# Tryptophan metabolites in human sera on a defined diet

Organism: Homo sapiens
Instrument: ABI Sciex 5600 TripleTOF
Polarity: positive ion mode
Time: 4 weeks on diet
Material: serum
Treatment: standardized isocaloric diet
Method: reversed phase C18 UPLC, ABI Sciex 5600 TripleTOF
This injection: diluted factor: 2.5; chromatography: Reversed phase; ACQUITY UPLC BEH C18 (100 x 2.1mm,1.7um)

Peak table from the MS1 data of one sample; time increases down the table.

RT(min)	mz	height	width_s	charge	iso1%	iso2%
1.84	97.108	5.8e1	14	-	-	-
1.84	257.274	5.5e1	14	-	-	-
1.84	146.072	5.2e1	21	-	-	-
1.84	125.928	4.2e1	18	-	-	-
1.84	177.149	3.9e1	16	-	-	-
1.84	95.022	3.1e1	14	-	-	-
1.88	128.080	2.9e2	21	-	-	-
1.88	241.278	2.4e2	37	-	-	-
1.88	219.197	2.1e2	51	-	-	-
1.88	279.191	1.2e2	16	-	-	-
1.88	146.094	1.0e2	18	-	-	-
1.88	196.116	8.5e1	18	-	-	-
1.88	335.061	7.9e1	16	-	-	-
1.88	140.083	7.3e1	55	-	-	-
1.88	123.127	5.1e1	32	-	-	-
1.88	170.112	5.0e1	14	-	-	-
1.88	207.194	4.6e1	23	-	-	-
1.88	174.097	4.5e1	23	-	-	-
1.88	103.047	4.2e1	32	-	-	-
1.88	83.092	3.0e1	18	-	-	-
1.88	115.968	2.9e1	14	-	-	-
1.92	225.280	8.5e2	16	1	26	-
1.92	148.946	6.6e2	18	-	-	-
1.92	391.328	4.6e2	25	-	-	-
1.92	127.050	3.3e2	39	-	-	-
1.92	371.143	3.1e2	23	-	-	-
1.92	234.116	2.8e2	14	-	-	-
1.92	131.941	2.7e2	28	-	-	-
1.92	297.288	2.6e2	14	-	-	-
1.92	149.105	2.5e2	57	-	-	-
1.92	279.187	2.5e2	21	-	-	-
1.92	155.097	2.4e2	21	-	-	-
1.92	219.127	2.2e2	18	-	-	-
1.92	98.992	2.1e2	46	-	-	-
1.92	313.178	2.1e2	16	-	-	-
1.92	110.069	1.9e2	34	-	-	-
1.92	171.096	1.9e2	39	-	-	-
1.92	354.359	1.9e2	21	-	-	-
1.92	114.100	1.8e2	23	-	-	-
1.92	143.047	1.8e2	34	-	-	-
1.92	113.069	1.8e2	9	-	-	-
1.92	113.141	1.8e2	11	-	-	-
1.92	253.207	1.8e2	14	-	-	-
1.92	155.193	1.8e2	28	-	-	-
1.92	169.212	1.6e2	9	-	-	-
1.92	141.176	1.6e2	14	-	-	-
1.92	158.096	1.5e2	18	-	-	-
1.92	155.119	1.5e2	14	-	-	-
1.92	146.040	1.5e2	14	-	-	-
1.92	335.161	1.4e2	39	-	-	-
1.92	130.097	1.4e2	11	-	-	-
1.92	129.066	1.4e2	25	-	-	-
1.92	358.245	1.3e2	18	-	-	-
1.92	112.085	1.3e2	46	-	-	-
1.92	160.113	1.3e2	16	-	-	-
1.92	107.915	1.3e2	28	-	-	-
1.92	153.142	1.3e2	30	-	-	-
1.92	159.059	1.2e2	9	-	-	-
1.92	148.052	1.2e2	16	-	-	-
1.92	115.095	9.8e1	23	-	-	-
1.92	359.241	9.6e1	18	-	-	-
1.92	109.911	9.6e1	11	-	-	-
1.92	153.106	9.4e1	14	-	-	-
1.92	122.106	9.0e1	25	-	-	-
1.92	158.168	8.3e1	34	-	-	-
1.92	125.107	8.0e1	51	-	-	-
1.92	124.050	7.9e1	30	-	-	-
1.92	121.039	7.8e1	30	-	-	-
1.92	211.130	7.4e1	18	-	-	-
1.92	180.122	6.8e1	11	-	-	-
1.92	105.041	6.3e1	18	-	-	-
1.92	99.124	6.1e1	7	-	-	-
1.92	178.139	5.4e1	18	-	-	-
1.96	102.063	7.2e1	28	-	-	-
2.00	367.190	5.7e2	14	-	-	-
2.00	167.072	4.5e2	14	-	-	-
2.00	133.941	4.2e2	23	-	-	-
2.00	140.105	3.5e2	34	-	-	-
2.00	465.495	3.5e2	16	-	-	-
2.00	341.133	3.1e2	28	-	-	-
2.00	80.055	3.0e2	44	-	-	-
2.00	235.195	2.9e2	14	-	-	-
2.00	150.943	2.9e2	28	-	-	-
2.00	205.107	2.5e2	30	-	-	-
2.00	217.130	2.4e2	34	-	-	-
2.00	135.938	2.2e2	23	-	-	-
2.00	226.933	2.0e2	12	-	-	-
2.00	369.352	1.9e2	14	-	-	-
2.00	148.109	1.7e2	14	-	-	-
2.00	152.084	1.6e2	39	-	-	-
2.00	171.163	1.4e2	18	-	-	-
2.00	372.148	1.3e2	14	-	-	-
2.00	97.072	1.1e2	14	-	-	-
2.00	147.127	1.1e2	32	-	-	-
2.00	142.099	1.0e2	18	-	-	-
2.00	151.125	1.0e2	37	-	-	-
2.00	85.107	9.3e1	25	-	-	-
2.00	131.130	8.4e1	39	-	-	-
2.00	104.079	8.4e1	18	-	-	-
2.00	174.128	7.8e1	37	-	-	-
2.00	111.089	7.7e1	7	-	-	-
2.00	115.049	6.9e1	14	-	-	-
2.00	160.148	4.6e1	14	-	-	-
2.00	125.997	4.1e1	23	-	-	-
2.03	162.073	3.3e2	14	-	-	-
2.03	136.087	2.4e2	16	-	-	-
2.03	183.068	1.8e2	14	-	-	-
2.03	146.074	1.8e2	14	-	-	-
2.03	384.346	1.5e2	34	-	-	-
2.03	383.338	1.3e2	30	-	-	-
2.03	351.344	1.3e2	48	-	-	-
2.03	355.147	8.1e1	16	-	-	-
2.11	352.352	5.1e2	37	-	-	-
2.11	94.072	3.1e2	11	-	-	-
2.11	173.095	2.7e2	16	-	-	-
2.11	201.975	1.6e2	25	-	-	-
2.11	141.003	1.2e2	18	-	-	-
2.11	271.292	1.1e2	48	-	-	-
2.11	180.119	1.0e2	25	-	-	-
2.11	381.323	7.8e1	21	-	-	-
2.11	170.133	7.8e1	32	-	-	-
2.11	109.110	7.1e1	46	-	-	-
2.11	161.113	6.0e1	28	-	-	-
2.11	188.111	5.5e1	23	-	-	-
2.11	135.091	5.0e1	37	-	-	-
2.11	215.994	4.0e1	18	-	-	-
2.15	190.011	1.7e2	11	-	-	-
2.19	262.042	4.1e2	9	-	-	-
2.19	203.992	2.5e2	14	-	-	-
2.19	157.980	1.5e2	21	-	-	-
2.19	175.993	1.3e2	23	-	-	-
2.19	253.981	8.9e1	11	-	-	-
2.19	153.001	8.1e1	14	-	-	-
2.19	192.051	7.3e1	44	-	-	-
2.19	150.034	7.0e1	21	-	-	-
2.19	125.002	6.9e1	14	-	-	-
2.19	179.123	6.5e1	23	-	-	-
2.19	154.980	5.9e1	18	-	-	-
2.23	234.043	4.7e2	9	-	-	-
2.23	155.017	2.7e2	11	-	-	-
2.23	128.963	2.5e2	18	-	-	-
2.23	187.079	2.4e2	16	-	-	-
2.23	203.073	2.3e2	28	-	-	-
2.23	189.026	1.7e2	18	-	-	-
2.23	127.158	1.3e2	16	-	-	-
2.23	94.973	1.3e2	21	-	-	-
2.23	137.074	1.0e2	14	-	-	-
2.23	117.969	1.0e2	14	-	-	-
2.23	119.098	9.7e1	21	-	-	-
2.23	141.081	9.1e1	48	-	-	-
2.23	99.125	8.3e1	18	-	-	-
2.23	139.051	7.5e1	25	-	-	-
2.23	114.066	7.5e1	18	-	-	-
2.23	159.129	7.2e1	55	-	-	-
2.23	128.042	7.2e1	21	-	-	-
2.23	111.126	5.9e1	53	-	-	-
2.26	188.087	7.1e2	7	-	-	-
2.26	91.061	4.9e2	9	-	-	-
2.26	79.060	4.7e2	7	-	-	-
2.26	77.044	3.7e2	7	-	-	-
2.26	353.357	2.4e2	25	-	-	-
2.26	105.078	1.7e2	12	-	-	-
2.26	77.019	1.6e2	7	-	-	-
2.26	202.127	7.2e1	30	-	-	-
2.26	172.150	7.0e1	18	-	-	-
2.26	281.083	5.8e1	11	-	-	-
2.26	123.128	5.6e1	14	-	-	-
2.30	119.718	6.3e2	9	-	-	-
2.30	93.077	2.8e2	9	-	-	-
2.30	234.117	1.3e2	14	-	-	-
2.30	250.065	1.1e2	7	-	-	-
2.30	221.178	9.6e1	9	-	-	-
2.30	175.132	9.1e1	7	-	-	-
2.30	223.087	8.5e1	18	-	-	-
2.34	200.094	1.2e2	9	-	-	-
2.34	102.958	3.9e1	21	-	-	-
2.38	183.130	3.5e2	11	-	-	-
2.42	101.068	1.6e2	18	-	-	-
2.46	247.154	2.8e2	18	-	-	-
2.49	75.049	7.1e1	154	-	-	-
2.53	371.144	2.8e2	18	-	-	-
2.53	153.069	1.5e2	14	-	-	-
2.53	215.991	1.5e2	23	-	-	-
2.53	211.079	1.2e2	16	-	-	-
2.53	143.094	1.1e2	16	-	-	-
2.53	172.113	1.0e2	23	-	-	-
2.53	119.098	1.0e2	16	-	-	-
2.53	146.094	1.0e2	34	-	-	-
2.53	127.086	7.6e1	14	-	-	-
2.53	101.949	7.3e1	30	-	-	-
2.53	130.020	7.1e1	9	-	-	-
2.53	116.117	6.7e1	9	-	-	-
2.53	129.982	5.9e1	37	-	-	-
2.53	291.985	5.3e1	16	-	-	-
2.53	178.999	5.1e1	18	-	-	-
2.53	146.045	5.0e1	7	-	-	-
2.53	141.996	4.9e1	18	-	-	-
2.57	125.071	7.1e1	25	-	-	-
2.57	70.070	4.9e1	78	-	-	-
2.57	135.939	4.9e1	23	-	-	-
2.57	143.121	4.6e1	16	-	-	-
2.61	129.080	7.1e2	12	1	15	-
2.61	185.099	6.8e2	12	-	-	-
2.61	225.280	6.0e2	9	-	-	-
2.61	353.356	5.7e2	12	1	33	-
2.61	141.971	4.7e2	23	-	-	-
2.61	208.964	4.1e2	12	-	-	-
2.61	159.977	2.9e2	16	-	-	-
2.61	195.139	2.9e2	16	-	-	-
2.61	149.074	2.9e2	14	-	-	-
2.61	384.345	2.7e2	7	-	-	-
2.61	84.965	2.5e2	25	-	-	-
2.61	335.164	2.3e2	14	-	-	-
2.61	141.176	2.2e2	7	-	-	-
2.61	186.131	1.8e2	12	-	-	-
2.61	167.933	1.8e2	16	-	-	-
2.61	293.888	1.7e2	14	-	-	-
2.61	341.132	1.6e2	37	-	-	-
2.61	274.040	1.6e2	12	-	-	-
2.61	110.970	1.6e2	18	-	-	-
2.61	213.145	1.5e2	28	-	-	-
2.61	121.075	1.5e2	14	-	-	-
2.61	107.093	1.2e2	9	-	-	-
2.61	128.079	1.2e2	18	-	-	-
2.61	115.061	1.2e2	21	-	-	-
2.61	102.020	1.1e2	23	-	-	-
2.61	85.107	1.0e2	9	-	-	-
2.61	235.193	9.5e1	39	-	-	-
2.61	121.040	9.0e1	18	-	-	-
2.61	153.104	8.9e1	16	-	-	-
2.61	198.095	8.7e1	14	-	-	-
2.61	258.912	8.4e1	18	-	-	-
2.61	218.128	8.2e1	18	-	-	-
2.61	192.051	8.1e1	21	-	-	-
2.61	197.148	7.8e1	16	-	-	-
2.61	146.946	7.1e1	9	-	-	-
2.61	160.977	7.0e1	21	-	-	-
2.61	146.130	6.3e1	14	-	-	-
2.61	170.095	5.5e1	18	-	-	-
2.61	137.976	5.4e1	14	-	-	-
2.61	111.018	4.8e1	16	-	-	-
2.61	103.047	4.6e1	30	-	-	-
2.65	243.109	4.4e2	14	-	-	-
2.65	211.129	4.1e2	14	-	-	-
2.65	143.972	3.8e2	23	-	-	-
2.65	126.977	1.9e2	16	-	-	-
2.65	83.056	6.6e1	39	-	-	-
2.65	160.149	3.3e1	32	-	-	-
2.69	199.128	5.0e2	11	-	-	-
2.69	98.969	4.6e2	18	-	-	-
2.69	124.976	4.3e2	32	-	-	-
2.69	186.974	4.2e2	21	-	-	-
2.69	167.086	2.8e2	12	-	-	-
2.69	220.134	2.4e2	76	-	-	-
2.69	187.078	2.2e2	18	-	-	-
2.69	270.307	2.1e2	7	-	-	-
2.69	110.069	1.9e2	37	-	-	-
2.69	234.007	1.9e2	14	-	-	-
2.69	172.995	1.8e2	9	-	-	-
2.69	369.392	1.8e2	12	-	-	-
2.69	201.976	1.6e2	21	-	-	-
2.69	110.017	1.6e2	21	-	-	-
2.69	163.127	1.6e2	18	-	-	-
2.69	113.116	1.5e2	30	-	-	-
2.69	108.089	1.5e2	16	-	-	-
2.69	253.208	1.1e2	9	-	-	-
2.69	87.950	1.1e2	16	-	-	-
2.69	124.050	1.0e2	18	-	-	-
2.69	217.883	1.0e2	14	-	-	-
2.69	116.936	1.0e2	18	-	-	-
2.69	158.017	9.5e1	18	-	-	-
2.69	171.082	7.2e1	23	-	-	-
2.69	132.015	4.0e1	14	-	-	-
2.72	169.114	7.9e2	7	-	-	-
2.72	122.069	2.5e2	9	-	-	-
2.72	139.087	2.1e2	14	-	-	-
2.72	175.994	2.1e2	9	-	-	-
2.72	59.052	1.9e2	34	-	-	-
2.72	64.002	1.4e2	39	-	-	-
2.72	108.054	6.9e1	34	-	-	-
2.72	79.006	4.9e1	34	-	-	-
2.76	217.128	6.4e2	21	-	-	-
2.76	132.079	6.2e2	11	-	-	-
2.76	114.103	5.4e2	11	-	-	-
2.76	139.999	5.1e2	11	-	-	-
2.76	135.958	5.1e2	11	-	-	-
2.76	190.954	5.0e2	11	-	-	-
2.76	203.072	4.1e2	21	-	-	-
2.76	141.081	3.4e2	7	-	-	-
2.76	95.057	2.8e2	7	-	-	-
2.76	162.012	2.8e2	14	-	-	-
2.76	161.027	2.8e2	9	-	-	-
2.76	116.983	2.3e2	23	-	-	-
2.76	131.060	1.7e2	16	-	-	-
2.76	114.066	7.7e1	18	-	-	-
2.84	127.084	6.7e2	11	-	-	-
2.84	143.049	4.2e2	11	-	-	-
2.84	145.062	4.0e2	21	-	-	-
2.84	142.978	2.0e2	34	-	-	-
2.84	102.063	1.7e2	14	-	-	-
2.84	221.176	9.9e1	25	-	-	-
2.84	163.091	8.5e1	23	-	-	-
2.84	141.102	7.9e1	23	-	-	-
2.88	69.074	8.5e2	7	-	-	-
2.88	125.082	6.6e2	7	-	-	-
2.88	156.001	4.4e2	11	-	-	-
2.88	174.014	3.5e2	9	-	-	-
2.88	100.120	2.8e2	9	-	-	-
2.88	53.016	2.5e2	34	-	-	-
2.88	189.094	1.2e2	9	-	-	-
2.88	56.052	8.4e1	34	-	-	-
2.88	137.073	7.1e1	28	-	-	-
2.88	168.082	6.5e1	14	-	-	-
2.92	145.943	7.6e2	12	-	-	-
2.92	313.177	5.2e2	23	-	-	-
2.92	465.503	4.5e2	11	-	-	-
2.92	130.061	4.1e2	9	-	-	-
2.92	182.099	3.7e2	9	-	-	-
2.92	371.139	3.7e2	16	-	-	-
2.92	200.094	3.3e2	12	1	15	-
2.92	279.125	3.3e2	14	-	-	-
2.92	149.105	3.2e2	28	-	-	-
2.92	99.053	2.9e2	11	-	-	-
2.92	115.097	2.7e2	9	-	-	-
2.92	131.942	2.5e2	9	-	-	-
2.92	223.089	2.4e2	18	-	-	-
2.92	218.949	2.4e2	18	-	-	-
2.92	145.968	2.4e2	14	-	-	-
2.92	122.108	2.4e2	11	-	-	-
2.92	131.980	2.3e2	9	-	-	-
2.92	141.003	2.3e2	37	-	-	-
2.92	128.081	2.3e2	14	-	-	-
2.92	215.039	2.1e2	12	-	-	-
2.92	132.114	2.1e2	11	-	-	-
2.92	156.117	2.0e2	14	-	-	-
2.92	152.085	2.0e2	21	-	-	-
2.92	275.920	2.0e2	16	-	-	-
2.92	184.114	1.5e2	21	-	-	-
2.92	112.086	1.3e2	37	-	-	-
2.92	115.949	1.2e2	32	-	-	-
2.92	163.956	1.2e2	34	-	-	-
2.92	139.051	1.1e2	30	-	-	-
2.92	159.129	9.2e1	25	-	-	-
2.92	99.959	9.1e1	16	-	-	-
2.92	109.037	8.6e1	30	-	-	-
2.92	165.077	7.7e1	25	-	-	-
2.92	111.973	7.7e1	28	-	-	-
2.92	111.018	7.7e1	30	-	-	-
2.92	111.126	7.0e1	25	-	-	-
2.92	140.084	6.5e1	25	-	-	-
2.92	186.167	5.0e1	25	-	-	-
2.92	167.122	4.7e1	21	-	-	-
2.95	180.083	6.1e1	18	-	-	-
2.99	126.977	2.1e2	37	-	-	-
2.99	182.979	1.4e2	11	-	-	-
2.99	130.097	1.3e2	16	-	-	-
2.99	141.083	1.2e2	9	-	-	-
2.99	239.116	1.2e2	9	-	-	-
2.99	138.068	7.6e1	37	-	-	-
2.99	258.125	6.9e1	21	-	-	-
3.03	117.067	6.0e2	14	-	-	-
3.03	91.061	2.5e2	9	-	-	-
3.03	126.102	1.8e2	18	-	-	-
3.03	158.096	1.1e2	21	-	-	-
3.03	104.079	6.6e1	46	-	-	-
3.07	113.069	2.5e2	16	-	-	-
3.07	130.171	1.6e2	9	-	-	-
3.07	181.066	1.5e2	9	-	-	-
3.07	292.133	7.1e1	11	-	-	-
3.07	274.121	4.1e1	16	-	-	-
3.11	195.141	1.8e2	25	-	-	-
3.11	108.970	5.5e1	23	-	-	-
3.18	263.134	2.5e2	12	-	-	-
3.18	142.099	2.1e2	16	-	-	-
3.18	125.072	1.8e2	18	-	-	-
3.22	225.096	5.8e2	9	-	-	-
3.22	121.075	2.3e2	12	-	-	-
3.22	274.043	1.8e2	18	-	-	-
3.22	107.057	9.5e1	18	-	-	-
3.22	79.059	5.6e1	34	-	-	-
3.22	77.044	3.4e1	16	-	-	-
3.26	109.073	5.9e2	14	-	-	-
3.26	173.097	4.1e2	11	-	-	-
3.26	156.086	3.7e2	18	-	-	-
3.26	197.148	3.7e2	16	-	-	-
3.26	127.086	3.5e2	12	-	-	-
3.26	167.087	3.0e2	23	-	-	-
3.26	111.053	2.8e2	12	-	-	-
3.26	81.075	2.1e2	9	-	-	-
3.26	166.101	2.1e2	21	-	-	-
3.26	234.116	1.6e2	32	-	-	-
3.26	121.038	1.4e2	14	-	-	-
3.26	369.392	1.4e2	9	-	-	-
3.26	139.017	1.1e2	30	-	-	-
3.26	201.146	1.1e2	23	-	-	-
3.26	85.035	1.0e2	16	-	-	-
3.26	124.096	9.6e1	14	-	-	-
3.26	154.980	8.5e1	21	-	-	-
3.26	195.085	8.0e1	14	-	-	-
3.26	116.115	7.8e1	25	-	-	-
